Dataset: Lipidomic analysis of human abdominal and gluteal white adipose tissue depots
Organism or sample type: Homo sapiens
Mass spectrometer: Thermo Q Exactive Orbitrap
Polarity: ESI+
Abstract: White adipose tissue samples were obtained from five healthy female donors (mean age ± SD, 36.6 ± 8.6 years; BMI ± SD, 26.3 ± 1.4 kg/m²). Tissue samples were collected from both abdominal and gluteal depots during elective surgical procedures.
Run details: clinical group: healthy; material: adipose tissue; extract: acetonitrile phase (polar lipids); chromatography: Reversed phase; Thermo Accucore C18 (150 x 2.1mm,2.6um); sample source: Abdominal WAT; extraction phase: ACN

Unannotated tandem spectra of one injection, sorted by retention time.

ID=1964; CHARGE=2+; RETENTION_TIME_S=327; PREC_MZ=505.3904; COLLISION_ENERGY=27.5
71.0863 <16>, 85.1019 <16>, 89.0604 <100>, 96.9647 <16>, 133.0863 <98>, 149.1176 <17>,
159.0631 <16>, 177.1125 <37>, 232.9083 <21>, 379.2357 <14>
$$$$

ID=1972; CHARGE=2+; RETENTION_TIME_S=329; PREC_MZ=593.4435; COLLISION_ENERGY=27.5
85.1019 <16>, 87.0448 <21>, 89.0604 <100>, 107.0707 <7>, 117.0915 <12>, 131.0706 <7>,
133.0863 <89>, 149.1176 <16>, 177.1125 <36>, 221.1387 <8>
$$$$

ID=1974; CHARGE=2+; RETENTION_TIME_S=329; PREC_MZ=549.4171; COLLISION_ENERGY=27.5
85.1019 <17>, 87.0448 <18>, 89.0604 <100>, 97.1018 <8>, 117.0915 <9>, 124.0811 <8>,
133.0863 <96>, 149.1176 <20>, 177.1125 <38>, 221.1394 <7>
$$$$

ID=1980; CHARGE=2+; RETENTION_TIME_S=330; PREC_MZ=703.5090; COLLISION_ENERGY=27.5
97.1017 <10>, 117.0914 <11>, 133.0863 <100>, 177.1125 <30>, 221.1389 <8>, 226.9517 <15>,
288.9221 <9>, 367.0800 <14>, 499.0795 <6>, 499.1575 <6>
$$$$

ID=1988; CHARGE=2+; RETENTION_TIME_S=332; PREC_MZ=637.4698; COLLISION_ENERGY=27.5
89.0604 <90>, 117.0915 <12>, 124.0810 <9>, 133.0863 <93>, 149.1177 <14>, 177.1126 <37>,
221.1387 <9>, 393.0868 <12>, 525.1816 <45>, 581.2441 <100>
$$$$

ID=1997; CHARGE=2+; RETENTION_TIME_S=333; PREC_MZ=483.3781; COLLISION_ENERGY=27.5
71.0864 <21>, 85.1019 <18>, 87.0448 <13>, 89.0604 <100>, 113.0004 <37>, 133.0863 <83>,
135.1171 <13>, 149.1175 <16>, 177.1125 <35>, 357.1477 <19>
$$$$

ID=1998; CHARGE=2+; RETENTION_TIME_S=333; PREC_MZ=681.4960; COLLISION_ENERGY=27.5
96.9623 <6>, 96.9654 <7>, 117.0916 <14>, 124.0811 <11>, 133.0863 <100>, 149.1176 <12>,
164.9209 <6>, 175.0970 <7>, 177.1124 <32>, 645.6306 <6>
$$$$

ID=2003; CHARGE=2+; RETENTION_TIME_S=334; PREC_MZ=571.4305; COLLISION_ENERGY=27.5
85.1019 <16>, 87.0447 <16>, 89.0604 <100>, 97.1018 <8>, 107.0708 <7>, 117.0914 <9>,
133.0863 <95>, 149.1176 <18>, 177.1125 <40>, 221.1388 <7>
$$$$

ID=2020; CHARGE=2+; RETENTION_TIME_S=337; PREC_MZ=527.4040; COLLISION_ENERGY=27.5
85.1019 <17>, 87.0448 <17>, 89.0604 <100>, 107.0708 <8>, 124.0812 <8>, 133.0863 <98>,
149.1176 <19>, 164.9208 <9>, 177.1125 <38>, 221.1387 <9>
$$$$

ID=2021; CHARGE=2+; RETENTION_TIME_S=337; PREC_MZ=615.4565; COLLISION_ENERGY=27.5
85.1019 <16>, 87.0447 <19>, 89.0604 <100>, 97.1017 <7>, 117.0914 <15>, 124.0810 <7>,
131.0705 <7>, 133.0862 <99>, 149.1175 <15>, 177.1125 <36>
$$$$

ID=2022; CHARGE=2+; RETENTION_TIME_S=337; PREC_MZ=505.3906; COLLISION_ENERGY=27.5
71.0863 <20>, 85.1018 <22>, 87.0447 <19>, 89.0604 <99>, 133.0863 <100>, 149.1177 <22>,
164.9208 <17>, 177.1125 <32>, 232.9083 <24>, 300.8956 <12>
$$$$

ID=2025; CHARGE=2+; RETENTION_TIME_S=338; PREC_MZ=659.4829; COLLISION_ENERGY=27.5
96.9643 <12>, 117.0913 <10>, 133.0862 <100>, 134.0896 <5>, 149.1174 <14>, 155.0994 <7>,
175.0970 <5>, 177.1126 <36>, 221.1387 <9>, 719.3433 <7>
$$$$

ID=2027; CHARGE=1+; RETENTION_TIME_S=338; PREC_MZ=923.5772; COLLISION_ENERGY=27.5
96.9639 <3>, 226.9521 <3>, 441.2363 <4>, 457.2316 <32>, 513.2583 <5>, 514.2664 <7>,
546.2594 <2>, 866.5025 <4>, 867.5140 <22>, 923.5767 <100>
$$$$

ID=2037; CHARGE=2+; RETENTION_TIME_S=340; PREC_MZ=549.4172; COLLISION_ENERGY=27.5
83.0863 <8>, 85.1019 <22>, 87.0448 <15>, 89.0604 <100>, 97.1018 <9>, 107.0707 <7>,
117.0915 <11>, 133.0863 <98>, 149.1176 <19>, 177.1125 <34>
$$$$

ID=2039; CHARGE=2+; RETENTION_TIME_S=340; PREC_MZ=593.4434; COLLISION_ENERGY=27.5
85.1018 <20>, 87.0447 <26>, 89.0603 <99>, 96.9624 <11>, 97.1019 <9>, 117.0915 <13>,
133.0863 <100>, 149.1173 <20>, 177.1124 <45>, 221.1388 <10>
$$$$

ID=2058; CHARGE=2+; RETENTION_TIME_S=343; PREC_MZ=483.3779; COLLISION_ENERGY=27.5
71.0863 <24>, 85.1019 <16>, 87.0447 <13>, 89.0604 <100>, 90.9772 <14>, 97.1017 <12>,
133.0863 <91>, 149.1176 <22>, 177.1125 <32>, 357.1473 <24>
$$$$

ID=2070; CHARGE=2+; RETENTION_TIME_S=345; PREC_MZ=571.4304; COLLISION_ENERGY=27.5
85.1019 <18>, 87.0448 <20>, 89.0604 <100>, 96.9633 <7>, 107.0710 <7>, 117.0916 <8>,
133.0863 <89>, 149.1176 <18>, 177.1125 <35>, 221.1386 <7>
$$$$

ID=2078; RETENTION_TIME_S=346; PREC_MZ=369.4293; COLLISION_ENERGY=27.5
80.9486 <3>, 95.0861 <2>, 96.9646 <2>, 107.9674 <2>, 164.9209 <12>, 232.9082 <4>,
324.3266 <3>, 327.0785 <34>, 328.0815 <1>, 369.4292 <100>
$$$$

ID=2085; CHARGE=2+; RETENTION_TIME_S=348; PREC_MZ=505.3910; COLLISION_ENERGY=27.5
71.0864 <20>, 85.1019 <20>, 87.0448 <16>, 89.0604 <100>, 133.0863 <91>, 149.1175 <18>,
164.9208 <12>, 177.1125 <30>, 232.9083 <23>, 300.8957 <13>
$$$$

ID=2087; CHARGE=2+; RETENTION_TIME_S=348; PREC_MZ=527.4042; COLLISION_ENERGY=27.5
85.1019 <19>, 87.0447 <15>, 88.0764 <15>, 89.0604 <94>, 133.0862 <88>, 149.1175 <21>,
164.9208 <11>, 177.1126 <32>, 242.2482 <58>, 270.2796 <100>
$$$$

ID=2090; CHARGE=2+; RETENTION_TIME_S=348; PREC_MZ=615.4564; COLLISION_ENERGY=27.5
85.1018 <14>, 87.0447 <17>, 89.0604 <90>, 96.9626 <10>, 117.0914 <17>, 133.0863 <100>,
149.1174 <16>, 164.9205 <13>, 177.1125 <39>, 343.1320 <10>
$$$$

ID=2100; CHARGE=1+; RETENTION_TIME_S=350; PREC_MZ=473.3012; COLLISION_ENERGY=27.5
221.0189 <55>, 239.0290 <1>, 262.0452 <1>, 281.0768 <1>, 473.3015 <100>
$$$$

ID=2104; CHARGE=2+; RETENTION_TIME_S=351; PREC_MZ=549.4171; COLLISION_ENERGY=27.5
85.1019 <16>, 87.0448 <19>, 89.0604 <100>, 97.1018 <10>, 102.0682 <10>, 117.0914 <8>,
133.0863 <81>, 149.1176 <14>, 177.1125 <39>, 221.1386 <8>
$$$$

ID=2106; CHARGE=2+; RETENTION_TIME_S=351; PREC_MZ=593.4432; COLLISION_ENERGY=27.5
85.1018 <13>, 87.0448 <23>, 89.0604 <100>, 96.9633 <18>, 117.0914 <11>, 133.0863 <88>,
149.1177 <16>, 177.1125 <33>, 221.1388 <13>, 473.3014 <38>
$$$$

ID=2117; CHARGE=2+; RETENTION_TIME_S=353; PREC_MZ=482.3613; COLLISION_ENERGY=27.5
83.0498 <5>, 89.0604 <8>, 98.9847 <8>, 133.0863 <11>, 177.1125 <3>, 199.0371 <100>,
202.1077 <2>, 259.0947 <6>, 283.1757 <5>, 340.3217 <3>
$$$$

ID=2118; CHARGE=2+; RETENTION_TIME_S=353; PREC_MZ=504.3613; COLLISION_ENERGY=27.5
102.0919 <58>, 123.1172 <26>, 202.1079 <26>, 232.9084 <51>, 300.8956 <36>, 340.3214 <54>,
347.1776 <100>, 403.2402 <37>, 407.2354 <27>, 476.3167 <24>
$$$$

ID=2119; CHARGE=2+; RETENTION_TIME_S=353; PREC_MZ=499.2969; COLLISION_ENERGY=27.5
90.9773 <19>, 158.9644 <24>, 164.9209 <23>, 199.0371 <6>, 201.0412 <10>, 216.1236 <10>,
226.9519 <30>, 247.0155 <6>, 294.8784 <5>, 499.2981 <100>
$$$$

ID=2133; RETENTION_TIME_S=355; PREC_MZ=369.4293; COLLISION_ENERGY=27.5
80.9486 <2>, 90.9772 <1>, 96.9624 <1>, 107.9674 <2>, 123.1173 <1>, 164.9209 <9>,
232.9082 <4>, 324.3267 <1>, 327.0786 <24>, 369.4292 <100>
$$$$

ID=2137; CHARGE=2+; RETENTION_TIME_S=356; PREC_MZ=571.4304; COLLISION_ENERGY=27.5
85.1019 <12>, 87.0448 <16>, 89.0604 <96>, 96.9644 <8>, 117.0915 <6>, 124.0809 <6>,
133.0863 <100>, 149.1173 <16>, 164.9209 <11>, 177.1126 <29>
$$$$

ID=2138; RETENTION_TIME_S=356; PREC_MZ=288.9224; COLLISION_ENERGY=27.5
57.0708 <1>, 89.0603 <1>, 90.9773 <100>, 96.9636 <4>, 220.9350 <10>
$$$$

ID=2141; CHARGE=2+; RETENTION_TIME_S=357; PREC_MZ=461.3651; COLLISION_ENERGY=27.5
66.3607 <18>, 71.0863 <23>, 85.1019 <17>, 89.0604 <100>, 133.0863 <94>, 135.1173 <25>,
149.1175 <23>, 177.1125 <34>, 348.1812 <18>, 349.1842 <21>
$$$$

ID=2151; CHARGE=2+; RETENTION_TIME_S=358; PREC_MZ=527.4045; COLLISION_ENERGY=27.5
85.1018 <15>, 87.0446 <15>, 89.0604 <100>, 133.0863 <89>, 149.1176 <19>, 164.9207 <22>,
177.1124 <28>, 242.2483 <27>, 270.2796 <23>, 306.8522 <13>
$$$$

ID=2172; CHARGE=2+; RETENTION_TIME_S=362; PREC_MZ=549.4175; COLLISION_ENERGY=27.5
85.1019 <14>, 87.0448 <14>, 89.0604 <100>, 96.9623 <8>, 117.0916 <10>, 133.0863 <84>,
135.1172 <8>, 149.1176 <19>, 177.1126 <37>, 283.1753 <9>
$$$$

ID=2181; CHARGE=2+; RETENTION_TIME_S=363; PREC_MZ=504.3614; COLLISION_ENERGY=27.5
102.0920 <52>, 123.1174 <23>, 202.1079 <20>, 232.9082 <58>, 300.8957 <50>, 340.3215 <46>,
347.1776 <100>, 403.2400 <45>, 407.2355 <35>, 463.2982 <23>
$$$$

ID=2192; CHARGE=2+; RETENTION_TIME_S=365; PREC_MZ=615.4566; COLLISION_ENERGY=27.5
85.1019 <9>, 87.0447 <22>, 89.0604 <97>, 96.9634 <16>, 117.0916 <10>, 133.0863 <100>,
149.1174 <24>, 177.1125 <35>, 221.1390 <8>, 343.1326 <13>
$$$$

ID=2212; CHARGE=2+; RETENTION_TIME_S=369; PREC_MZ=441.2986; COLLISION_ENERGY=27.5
90.9773 <2>, 96.9626 <2>, 102.0919 <3>, 123.1172 <2>, 171.0055 <2>, 216.1239 <3>,
315.1572 <11>, 334.7283 <3>, 441.2985 <100>, 482.3255 <2>
$$$$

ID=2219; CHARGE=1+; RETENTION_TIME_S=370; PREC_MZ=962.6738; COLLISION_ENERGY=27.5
96.9638 <33>, 219.1751 <33>, 415.1746 <21>, 443.1709 <100>, 471.2380 <15>, 527.3030 <13>,
555.2953 <24>, 563.2280 <25>, 591.2252 <35>, 609.2341 <8>
$$$$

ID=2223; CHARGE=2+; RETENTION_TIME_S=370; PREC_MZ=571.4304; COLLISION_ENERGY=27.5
85.1019 <12>, 89.0604 <100>, 97.1019 <10>, 117.0915 <13>, 133.0863 <98>, 134.0900 <12>,
149.1177 <19>, 164.9208 <12>, 177.1125 <33>, 513.0958 <10>
$$$$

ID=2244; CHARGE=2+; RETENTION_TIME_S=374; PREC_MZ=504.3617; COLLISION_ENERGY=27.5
96.9649 <16>, 102.0919 <50>, 123.1172 <22>, 164.9208 <19>, 232.9083 <57>, 300.8959 <40>,
340.3215 <33>, 347.1777 <100>, 403.2402 <40>, 407.2351 <31>
$$$$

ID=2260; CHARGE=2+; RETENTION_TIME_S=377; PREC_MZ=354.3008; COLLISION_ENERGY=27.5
58.0660 <56>, 103.0759 <66>, 123.1173 <60>, 140.1437 <28>, 212.1650 <23>, 258.1705 <100>,
311.2950 <70>, 354.3008 <43>, 368.3529 <84>, 397.3069 <26>
$$$$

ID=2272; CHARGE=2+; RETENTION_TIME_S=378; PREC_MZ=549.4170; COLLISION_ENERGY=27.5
85.1018 <18>, 87.0446 <20>, 89.0603 <86>, 95.0862 <20>, 96.9637 <18>, 119.0860 <16>,
121.1016 <16>, 133.0862 <100>, 149.1177 <17>, 177.1124 <42>
$$$$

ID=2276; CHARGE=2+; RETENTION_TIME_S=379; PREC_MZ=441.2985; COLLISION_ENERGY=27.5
96.9639 <3>, 102.0918 <2>, 123.1173 <2>, 216.1233 <2>, 284.6837 <2>, 315.1572 <9>,
334.7274 <2>, 380.3898 <1>, 441.2986 <100>, 482.3241 <3>
$$$$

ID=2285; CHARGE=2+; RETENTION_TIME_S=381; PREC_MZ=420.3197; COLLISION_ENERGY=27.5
71.0863 <100>, 80.9485 <29>, 85.1019 <60>, 90.9772 <25>, 135.1171 <51>, 149.0236 <46>,
158.9644 <29>, 191.1798 <25>, 195.1230 <54>, 216.9231 <36>
$$$$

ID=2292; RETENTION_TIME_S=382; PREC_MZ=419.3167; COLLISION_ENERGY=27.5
57.0708 <48>, 71.0864 <100>, 85.1019 <55>, 149.0237 <54>, 164.9209 <4>, 167.0342 <5>,
191.0707 <11>, 201.1125 <4>, 202.1157 <3>, 209.0812 <14>
$$$$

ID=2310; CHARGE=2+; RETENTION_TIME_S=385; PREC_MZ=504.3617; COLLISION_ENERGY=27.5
96.9631 <35>, 102.0919 <58>, 123.1173 <34>, 164.9207 <23>, 232.9083 <100>, 300.8959 <71>,
340.3217 <60>, 347.1776 <90>, 403.2415 <29>, 585.3777 <22>
$$$$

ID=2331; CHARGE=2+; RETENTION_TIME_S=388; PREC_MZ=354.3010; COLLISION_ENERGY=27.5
58.0660 <50>, 96.9624 <14>, 103.0759 <100>, 123.1172 <44>, 140.1437 <21>, 212.1651 <19>,
258.1704 <89>, 311.2950 <55>, 354.3007 <38>, 368.3528 <62>
$$$$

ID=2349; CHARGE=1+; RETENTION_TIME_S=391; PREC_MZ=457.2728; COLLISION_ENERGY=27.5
82.9456 <57>, 83.0862 <41>, 96.9618 <48>, 96.9648 <93>, 129.0552 <66>, 135.0031 <57>,
164.9208 <46>, 372.1671 <93>, 390.0742 <40>, 457.2778 <100>
$$$$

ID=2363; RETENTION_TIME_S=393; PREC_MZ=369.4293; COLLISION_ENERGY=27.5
57.0707 <2>, 80.9486 <3>, 96.9656 <1>, 107.9673 <2>, 164.9208 <12>, 232.9085 <5>,
324.3265 <2>, 327.0787 <36>, 328.0825 <1>, 369.4292 <100>
$$$$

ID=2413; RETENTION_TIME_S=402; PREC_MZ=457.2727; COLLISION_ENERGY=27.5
83.0863 <84>, 90.9773 <84>, 96.9623 <89>, 96.9652 <83>, 101.0602 <76>, 107.9673 <76>,
111.0445 <88>, 129.0551 <100>, 164.9208 <65>, 372.1670 <77>
$$$$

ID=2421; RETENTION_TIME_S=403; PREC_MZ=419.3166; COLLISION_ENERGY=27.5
57.0708 <50>, 71.0864 <100>, 85.1019 <56>, 96.9638 <5>, 149.0237 <66>, 167.0343 <7>,
191.0707 <12>, 201.1124 <7>, 202.1161 <6>, 209.0813 <16>
$$$$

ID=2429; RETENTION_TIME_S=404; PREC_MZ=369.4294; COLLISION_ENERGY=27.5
80.9485 <4>, 90.9773 <2>, 95.0861 <2>, 96.9648 <2>, 107.9672 <4>, 164.9208 <17>,
232.9083 <9>, 324.3271 <3>, 327.0785 <53>, 369.4291 <100>
$$$$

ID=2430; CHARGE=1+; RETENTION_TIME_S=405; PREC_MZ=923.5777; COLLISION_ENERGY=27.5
96.9651 <3>, 226.9519 <2>, 441.2377 <5>, 457.2320 <32>, 513.2575 <5>, 514.2660 <9>,
546.2579 <2>, 866.5063 <4>, 867.5140 <57>, 923.5768 <100>
$$$$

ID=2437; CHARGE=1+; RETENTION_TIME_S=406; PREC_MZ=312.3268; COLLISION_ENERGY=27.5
57.0707 <1>, 90.9772 <2>, 96.9626 <1>, 107.9674 <2>, 158.9642 <1>, 164.9210 <1>,
172.2063 <1>, 312.3267 <100>
$$$$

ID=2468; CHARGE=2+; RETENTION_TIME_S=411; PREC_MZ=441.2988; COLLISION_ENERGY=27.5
65.6334 <5>, 65.6354 <3>, 96.9630 <3>, 102.0919 <3>, 216.1233 <2>, 315.1577 <8>,
334.7278 <3>, 380.3891 <7>, 441.2983 <100>, 482.3253 <2>
$$$$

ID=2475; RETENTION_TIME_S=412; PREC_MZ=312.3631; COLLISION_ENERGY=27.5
57.0707 <3>, 90.9775 <5>, 96.9644 <5>, 107.9674 <9>, 158.9648 <2>, 164.9208 <2>,
172.2063 <3>, 312.3630 <100>
$$$$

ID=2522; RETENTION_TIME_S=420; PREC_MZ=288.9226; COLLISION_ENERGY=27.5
90.9773 <100>, 96.9646 <3>, 151.0344 <1>, 220.9351 <10>
$$$$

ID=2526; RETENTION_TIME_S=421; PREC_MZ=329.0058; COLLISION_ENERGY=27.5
57.0707 <4>, 84.0816 <7>, 96.9637 <7>, 98.9848 <100>, 107.9673 <12>, 129.0186 <8>,
157.0134 <3>, 159.0421 <30>, 174.9923 <8>, 176.9896 <3>
$$$$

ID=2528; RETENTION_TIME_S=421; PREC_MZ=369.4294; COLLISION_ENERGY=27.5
57.0707 <3>, 80.9486 <6>, 90.9773 <3>, 95.0861 <2>, 107.9673 <5>, 164.9209 <23>,
232.9084 <8>, 327.0786 <62>, 328.0824 <3>, 369.4291 <100>
$$$$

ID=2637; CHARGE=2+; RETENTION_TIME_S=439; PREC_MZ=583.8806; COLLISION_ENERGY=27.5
84.0815 <29>, 102.0919 <47>, 123.1173 <48>, 158.9644 <45>, 164.9209 <25>, 202.1077 <38>,
216.1235 <81>, 226.9518 <100>, 243.9419 <47>, 499.0798 <27>
$$$$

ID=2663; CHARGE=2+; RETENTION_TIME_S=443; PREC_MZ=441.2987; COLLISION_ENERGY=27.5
66.3947 <4>, 66.3967 <6>, 96.9636 <5>, 123.1174 <5>, 216.1232 <5>, 220.9352 <4>,
315.1573 <10>, 334.7278 <6>, 380.3894 <5>, 441.2986 <100>
$$$$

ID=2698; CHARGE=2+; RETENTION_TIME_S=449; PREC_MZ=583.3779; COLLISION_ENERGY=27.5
84.0815 <33>, 102.0919 <73>, 123.1173 <48>, 202.1078 <29>, 216.1234 <92>, 226.9520 <46>,
375.7664 <33>, 468.2401 <32>, 538.3180 <100>, 583.3773 <42>
$$$$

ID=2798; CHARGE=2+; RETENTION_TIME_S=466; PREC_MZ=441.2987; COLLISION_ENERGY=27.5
66.1187 <6>, 66.1207 <13>, 96.9628 <8>, 102.0918 <6>, 216.1236 <6>, 230.2484 <5>,
284.6844 <6>, 315.1564 <12>, 334.7279 <7>, 441.2984 <100>
$$$$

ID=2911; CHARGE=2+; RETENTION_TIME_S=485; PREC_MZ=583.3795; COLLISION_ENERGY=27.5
84.0814 <28>, 90.9772 <30>, 102.0919 <58>, 123.1172 <26>, 158.9643 <39>, 202.1077 <44>,
216.1235 <67>, 226.9518 <100>, 243.9418 <43>, 499.0790 <23>
$$$$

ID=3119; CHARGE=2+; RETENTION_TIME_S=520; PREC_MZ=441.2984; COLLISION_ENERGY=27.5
66.2972 <14>, 90.9772 <6>, 95.0862 <4>, 96.9622 <4>, 96.9655 <4>, 102.0918 <5>,
123.1174 <5>, 315.1575 <8>, 334.7282 <7>, 441.2988 <100>
$$$$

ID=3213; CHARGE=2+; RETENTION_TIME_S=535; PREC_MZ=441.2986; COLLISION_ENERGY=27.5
66.3580 <5>, 66.3600 <14>, 90.9774 <5>, 96.9648 <7>, 119.0861 <6>, 123.1174 <6>,
216.1237 <5>, 315.1564 <11>, 334.7285 <9>, 441.2989 <100>
$$$$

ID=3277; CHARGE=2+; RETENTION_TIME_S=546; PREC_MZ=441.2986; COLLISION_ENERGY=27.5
66.3571 <12>, 83.0863 <4>, 90.9774 <7>, 96.9629 <6>, 123.1172 <6>, 220.9348 <4>,
284.6838 <4>, 315.1575 <7>, 334.7283 <5>, 441.2986 <100>
$$$$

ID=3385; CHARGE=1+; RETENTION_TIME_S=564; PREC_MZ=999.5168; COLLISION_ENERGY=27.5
268.9806 <3>, 286.9910 <100>, 305.0016 <6>, 308.9726 <4>, 347.0487 <2>, 465.2363 <1>,
485.2050 <3>, 647.2578 <2>, 769.4765 <1>, 931.5302 <42>
$$$$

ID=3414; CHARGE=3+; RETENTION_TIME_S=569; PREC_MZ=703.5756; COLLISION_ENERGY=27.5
184.0738 <100>, 356.0711 <1>, 357.0674 <2>, 358.0682 <1>
$$$$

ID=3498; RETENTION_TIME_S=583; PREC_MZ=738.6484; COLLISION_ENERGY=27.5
60.0816 <1>, 86.0971 <5>, 104.1075 <1>, 125.0002 <2>, 184.0737 <100>
$$$$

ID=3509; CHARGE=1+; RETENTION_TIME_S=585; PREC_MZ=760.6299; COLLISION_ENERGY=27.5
60.0817 <2>, 86.0971 <14>, 87.1005 <1>, 125.0002 <2>, 146.9821 <7>, 184.0738 <100>,
185.0772 <24>, 186.0780 <9>, 577.5641 <28>, 701.5568 <8>
$$$$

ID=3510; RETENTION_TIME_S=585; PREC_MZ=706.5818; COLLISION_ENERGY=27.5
60.0816 <1>, 86.0971 <6>, 125.0002 <2>, 184.0737 <100>, 185.0770 <2>, 186.0779 <2>
$$$$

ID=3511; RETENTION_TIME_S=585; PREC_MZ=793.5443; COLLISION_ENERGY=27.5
74.0539 <3>, 86.0972 <34>, 96.9645 <3>, 146.9821 <27>, 184.0738 <96>, 185.0772 <11>,
502.5002 <3>, 542.4922 <100>, 666.4846 <63>, 725.5580 <11>
$$$$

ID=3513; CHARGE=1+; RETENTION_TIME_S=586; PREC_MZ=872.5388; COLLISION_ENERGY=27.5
69.0541 <4>, 71.0737 <2>, 86.0971 <26>, 146.9821 <47>, 313.2741 <8>, 489.2386 <3>,
599.5046 <9>, 621.4866 <100>, 745.4790 <24>, 804.5527 <11>
$$$$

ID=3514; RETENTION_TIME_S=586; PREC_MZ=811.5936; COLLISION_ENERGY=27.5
86.0971 <11>, 110.0218 <8>, 120.9665 <28>, 184.0738 <100>, 185.0772 <31>, 186.0780 <21>,
207.9986 <100>, 209.0023 <8>, 543.4954 <10>, 604.5396 <13>
$$$$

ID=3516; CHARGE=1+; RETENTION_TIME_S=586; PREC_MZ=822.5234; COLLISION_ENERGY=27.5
86.0971 <41>, 95.0862 <5>, 146.9821 <100>, 162.9561 <5>, 184.0739 <12>, 207.0395 <5>,
549.4893 <35>, 571.4710 <74>, 695.4637 <31>, 754.5368 <21>
$$$$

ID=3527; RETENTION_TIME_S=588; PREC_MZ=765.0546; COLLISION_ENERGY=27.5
81.0707 <3>, 86.0971 <19>, 95.0862 <4>, 146.9821 <18>, 184.0738 <100>, 210.0701 <3>,
542.4923 <21>, 621.4866 <13>, 623.5045 <4>, 666.4847 <8>
$$$$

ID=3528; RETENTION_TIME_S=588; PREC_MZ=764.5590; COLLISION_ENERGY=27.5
71.0863 <2>, 81.0706 <3>, 86.0971 <10>, 95.0862 <3>, 146.9821 <6>, 184.0738 <100>,
210.0701 <3>, 542.4922 <5>, 621.4868 <4>, 623.5048 <6>
$$$$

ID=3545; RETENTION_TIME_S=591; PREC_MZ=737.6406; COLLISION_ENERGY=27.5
60.0817 <1>, 86.0972 <5>, 96.9635 <1>, 104.1076 <1>, 125.0003 <2>, 184.0739 <100>
$$$$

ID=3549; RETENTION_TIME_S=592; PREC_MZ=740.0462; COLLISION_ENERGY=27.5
60.0817 <1>, 86.0971 <6>, 104.1076 <1>, 125.0002 <2>, 146.9820 <1>, 184.0737 <100>,
185.0771 <12>
$$$$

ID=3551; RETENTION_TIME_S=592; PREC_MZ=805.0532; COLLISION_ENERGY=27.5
71.0738 <5>, 86.0971 <48>, 95.0862 <5>, 146.9821 <100>, 313.2742 <13>, 489.2387 <5>,
599.5046 <8>, 621.4868 <81>, 622.4899 <32>, 745.4791 <8>
$$$$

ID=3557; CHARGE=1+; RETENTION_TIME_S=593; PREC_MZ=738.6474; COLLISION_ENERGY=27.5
60.0816 <1>, 86.0971 <5>, 104.1075 <1>, 125.0001 <2>, 184.0737 <100>
$$$$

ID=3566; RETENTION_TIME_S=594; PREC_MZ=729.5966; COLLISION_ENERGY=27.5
60.0816 <2>, 86.0971 <8>, 104.1075 <2>, 125.0002 <2>, 146.9820 <6>, 184.0737 <100>,
210.0700 <5>, 270.1275 <2>, 546.4580 <2>, 711.5624 <3>
$$$$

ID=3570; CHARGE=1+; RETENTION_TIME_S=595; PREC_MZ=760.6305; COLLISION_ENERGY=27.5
60.0816 <1>, 86.0971 <10>, 87.1004 <2>, 125.0002 <2>, 146.9820 <4>, 184.0737 <100>,
185.0771 <24>, 186.0780 <9>, 577.5640 <19>, 701.5565 <5>
$$$$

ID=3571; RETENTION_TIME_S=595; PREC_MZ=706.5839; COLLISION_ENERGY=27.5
60.0816 <1>, 86.0971 <5>, 125.0002 <2>, 184.0737 <100>, 185.0771 <4>, 186.0780 <3>
$$$$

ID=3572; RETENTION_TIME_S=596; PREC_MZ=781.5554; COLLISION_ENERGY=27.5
81.0706 <5>, 86.0971 <34>, 87.1005 <4>, 146.9820 <100>, 184.0737 <27>, 207.0396 <6>,
576.5078 <18>, 597.4867 <6>, 598.4900 <40>, 722.4827 <7>
$$$$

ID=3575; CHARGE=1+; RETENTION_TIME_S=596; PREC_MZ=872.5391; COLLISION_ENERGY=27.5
69.0541 <4>, 86.0971 <28>, 96.9649 <3>, 146.9821 <48>, 313.2739 <7>, 489.2384 <3>,
599.5040 <10>, 621.4865 <100>, 745.4790 <26>, 804.5529 <12>
$$$$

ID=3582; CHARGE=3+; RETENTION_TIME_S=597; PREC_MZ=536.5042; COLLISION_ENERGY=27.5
167.0558 <6>, 209.1030 <4>, 250.2533 <10>, 262.2534 <100>, 280.2639 <14>, 299.0623 <28>,
341.1099 <4>, 359.0293 <3>, 415.0376 <9>, 518.4943 <5>
$$$$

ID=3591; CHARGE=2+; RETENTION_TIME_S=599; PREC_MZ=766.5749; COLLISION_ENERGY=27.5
121.1016 <1>, 125.0002 <2>, 146.9821 <4>, 184.0738 <100>, 203.1799 <2>, 339.2899 <10>,
542.4919 <2>, 623.5020 <1>, 625.5201 <11>, 666.4842 <2>
$$$$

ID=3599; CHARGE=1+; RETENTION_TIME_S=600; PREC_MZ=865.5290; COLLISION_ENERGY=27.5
86.0971 <38>, 96.9634 <4>, 146.9821 <100>, 162.9560 <5>, 465.2389 <5>, 575.5048 <29>,
597.4866 <88>, 624.5061 <7>, 721.4792 <40>, 780.5527 <25>
$$$$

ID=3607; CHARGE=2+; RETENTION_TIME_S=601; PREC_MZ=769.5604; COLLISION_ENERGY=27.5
125.0003 <3>, 146.9821 <12>, 184.0738 <100>, 185.0772 <6>, 575.5042 <5>, 586.4987 <7>,
597.4865 <14>, 598.4911 <2>, 721.4794 <6>, 780.5522 <5>
$$$$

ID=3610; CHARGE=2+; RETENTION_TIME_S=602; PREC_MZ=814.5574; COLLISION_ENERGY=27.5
121.1017 <4>, 123.1173 <3>, 146.9821 <7>, 163.1485 <5>, 341.3057 <5>, 363.2900 <4>,
376.2856 <4>, 597.4866 <5>, 629.5518 <100>, 755.4930 <4>
$$$$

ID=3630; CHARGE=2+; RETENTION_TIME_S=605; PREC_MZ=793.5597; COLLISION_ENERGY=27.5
146.9821 <100>, 184.0738 <58>, 542.4920 <28>, 597.4866 <44>, 598.4900 <21>, 623.5018 <43>,
624.5051 <18>, 666.4844 <28>, 721.4794 <19>, 747.4948 <15>
$$$$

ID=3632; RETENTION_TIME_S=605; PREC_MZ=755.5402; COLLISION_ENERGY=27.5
86.0972 <35>, 146.9821 <100>, 147.9855 <5>, 184.0738 <75>, 185.0771 <9>, 207.0396 <6>,
550.4926 <22>, 571.4714 <5>, 572.4745 <33>, 696.4680 <7>
$$$$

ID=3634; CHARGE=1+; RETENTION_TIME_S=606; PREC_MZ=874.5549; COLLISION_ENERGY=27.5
81.0706 <4>, 86.0971 <38>, 95.0862 <4>, 146.9821 <100>, 207.0398 <4>, 465.2394 <4>,
601.5204 <27>, 623.5018 <100>, 747.4944 <33>, 806.5677 <19>
$$$$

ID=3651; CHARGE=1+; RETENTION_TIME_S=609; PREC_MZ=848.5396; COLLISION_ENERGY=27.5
81.0706 <3>, 86.0971 <35>, 95.0861 <3>, 146.9821 <100>, 207.0398 <4>, 465.2392 <4>,
575.5048 <29>, 597.4867 <94>, 721.4792 <35>, 780.5527 <22>
$$$$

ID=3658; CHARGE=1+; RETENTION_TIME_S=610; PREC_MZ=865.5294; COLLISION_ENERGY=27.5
81.0706 <4>, 86.0971 <34>, 146.9821 <100>, 207.0396 <5>, 465.2384 <4>, 575.5046 <28>,
597.4864 <93>, 624.5037 <4>, 721.4789 <39>, 780.5523 <26>
$$$$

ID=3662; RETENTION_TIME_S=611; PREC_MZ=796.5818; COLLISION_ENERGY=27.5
60.0817 <1>, 71.0737 <1>, 86.0971 <15>, 125.0002 <2>, 146.9821 <1>, 162.9560 <20>,
184.0738 <100>, 575.5045 <1>, 737.4539 <2>
$$$$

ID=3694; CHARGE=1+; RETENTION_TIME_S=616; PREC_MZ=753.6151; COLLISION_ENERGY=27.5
60.0816 <1>, 86.0971 <5>, 125.0002 <2>, 184.0737 <100>
$$$$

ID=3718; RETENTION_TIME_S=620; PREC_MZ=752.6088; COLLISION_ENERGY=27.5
60.0816 <1>, 86.0971 <5>, 125.0002 <2>, 184.0738 <100>
$$$$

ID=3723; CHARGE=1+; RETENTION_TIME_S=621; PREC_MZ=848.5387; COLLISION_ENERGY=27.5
81.0707 <4>, 86.0972 <37>, 95.0863 <5>, 146.9821 <100>, 207.0401 <4>, 465.2388 <4>,
575.5049 <31>, 597.4866 <91>, 721.4796 <35>, 780.5530 <21>
$$$$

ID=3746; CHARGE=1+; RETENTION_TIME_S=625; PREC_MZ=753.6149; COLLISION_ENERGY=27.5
60.0816 <1>, 86.0971 <5>, 125.0002 <2>, 184.0737 <100>
$$$$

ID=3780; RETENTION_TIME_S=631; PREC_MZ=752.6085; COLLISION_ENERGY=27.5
60.0816 <1>, 86.0971 <5>, 125.0002 <2>, 184.0737 <100>
$$$$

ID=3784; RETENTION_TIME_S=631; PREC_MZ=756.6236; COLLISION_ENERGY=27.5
60.0817 <2>, 86.0971 <6>, 87.1005 <2>, 104.1076 <1>, 125.0002 <2>, 184.0738 <100>,
185.0772 <27>, 186.0780 <21>, 187.0813 <2>
$$$$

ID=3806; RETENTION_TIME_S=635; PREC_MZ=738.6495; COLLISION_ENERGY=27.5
69.0344 <4>, 81.0706 <4>, 86.0971 <17>, 95.0862 <4>, 120.9666 <3>, 146.9821 <32>,
184.0738 <100>, 279.2689 <8>, 555.4757 <4>, 679.4691 <9>
$$$$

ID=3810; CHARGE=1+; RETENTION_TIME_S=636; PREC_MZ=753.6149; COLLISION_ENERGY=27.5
60.0817 <1>, 86.0971 <5>, 125.0002 <2>, 184.0738 <100>
$$$$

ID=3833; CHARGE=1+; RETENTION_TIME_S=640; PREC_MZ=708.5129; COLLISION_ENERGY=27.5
55.0296 <5>, 184.0737 <5>, 439.2043 <16>, 495.2670 <100>, 551.3297 <75>, 555.3247 <11>,
607.3922 <35>, 611.3873 <12>, 663.4550 <7>, 667.4501 <6>
$$$$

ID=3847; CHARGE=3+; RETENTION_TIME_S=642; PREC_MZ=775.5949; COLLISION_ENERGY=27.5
184.0738 <10>, 299.0623 <6>, 355.0704 <16>, 356.0709 <11>, 359.0290 <7>, 474.2983 <5>,
570.5484 <37>, 592.5305 <100>, 716.5228 <54>, 775.5966 <41>
$$$$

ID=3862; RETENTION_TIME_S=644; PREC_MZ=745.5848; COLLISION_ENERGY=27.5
60.0817 <2>, 86.0971 <7>, 87.1005 <2>, 104.1075 <1>, 125.0001 <2>, 184.0738 <100>,
185.0772 <32>, 186.0780 <19>, 187.0812 <2>
$$$$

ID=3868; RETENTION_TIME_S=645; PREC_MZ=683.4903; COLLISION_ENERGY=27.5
441.2112 <21>, 496.2707 <27>, 497.2737 <100>, 498.2766 <94>, 553.3369 <59>, 554.3394 <80>,
558.3343 <13>, 609.4010 <15>, 610.4017 <41>, 614.3962 <13>
$$$$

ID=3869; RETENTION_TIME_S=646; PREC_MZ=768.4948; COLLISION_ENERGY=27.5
60.0816 <1>, 86.0971 <6>, 104.1075 <1>, 125.0002 <2>, 184.0737 <100>, 768.4924 <2>
$$$$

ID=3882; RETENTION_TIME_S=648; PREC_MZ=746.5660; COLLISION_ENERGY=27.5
81.0706 <5>, 86.0971 <6>, 95.0861 <5>, 120.9665 <24>, 164.0086 <23>, 184.0737 <100>,
279.2687 <8>, 463.2229 <9>, 605.4916 <15>, 703.4683 <13>
$$$$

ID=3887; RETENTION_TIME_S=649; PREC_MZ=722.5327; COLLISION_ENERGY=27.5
59.0613 <51>, 60.0565 <61>, 60.0817 <100>, 184.0737 <25>, 185.0772 <7>, 439.2042 <7>,
495.2671 <57>, 551.3299 <44>, 607.3922 <20>, 611.3871 <8>
$$$$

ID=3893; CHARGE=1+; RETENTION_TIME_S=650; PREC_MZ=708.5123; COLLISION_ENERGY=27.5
55.0295 <6>, 57.0708 <2>, 439.2043 <15>, 495.2672 <100>, 551.3300 <79>, 555.3246 <5>,
607.3924 <37>, 611.3878 <5>, 663.4549 <8>, 667.4504 <3>
$$$$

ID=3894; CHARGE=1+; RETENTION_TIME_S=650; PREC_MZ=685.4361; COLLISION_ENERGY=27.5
685.3151 <1>, 685.3393 <1>, 685.4373 <100>, 685.5604 <1>
$$$$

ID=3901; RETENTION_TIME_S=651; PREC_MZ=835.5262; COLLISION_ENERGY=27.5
60.0817 <2>, 86.0972 <7>, 125.0002 <2>, 173.0789 <10>, 184.0738 <100>, 185.0772 <10>,
463.2204 <2>, 464.2238 <2>, 747.4925 <1>, 748.4960 <11>
$$$$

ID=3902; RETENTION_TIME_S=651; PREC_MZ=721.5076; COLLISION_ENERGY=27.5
58.0660 <2>, 59.0613 <100>, 65.9159 <5>, 86.0971 <5>, 96.9637 <3>, 125.0003 <2>,
184.0738 <96>, 185.0772 <15>, 186.0783 <2>, 552.3311 <2>
$$$$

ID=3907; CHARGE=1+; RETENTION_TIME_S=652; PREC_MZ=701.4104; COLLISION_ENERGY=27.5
77.9347 <4>, 86.0972 <1>, 96.9639 <12>, 184.0738 <19>, 311.2581 <3>, 312.2625 <3>,
511.2149 <2>, 539.8014 <1>, 643.4185 <1>, 701.4108 <100>
$$$$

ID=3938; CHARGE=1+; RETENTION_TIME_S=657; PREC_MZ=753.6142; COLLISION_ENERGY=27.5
60.0817 <1>, 86.0971 <6>, 125.0002 <2>, 184.0737 <100>
$$$$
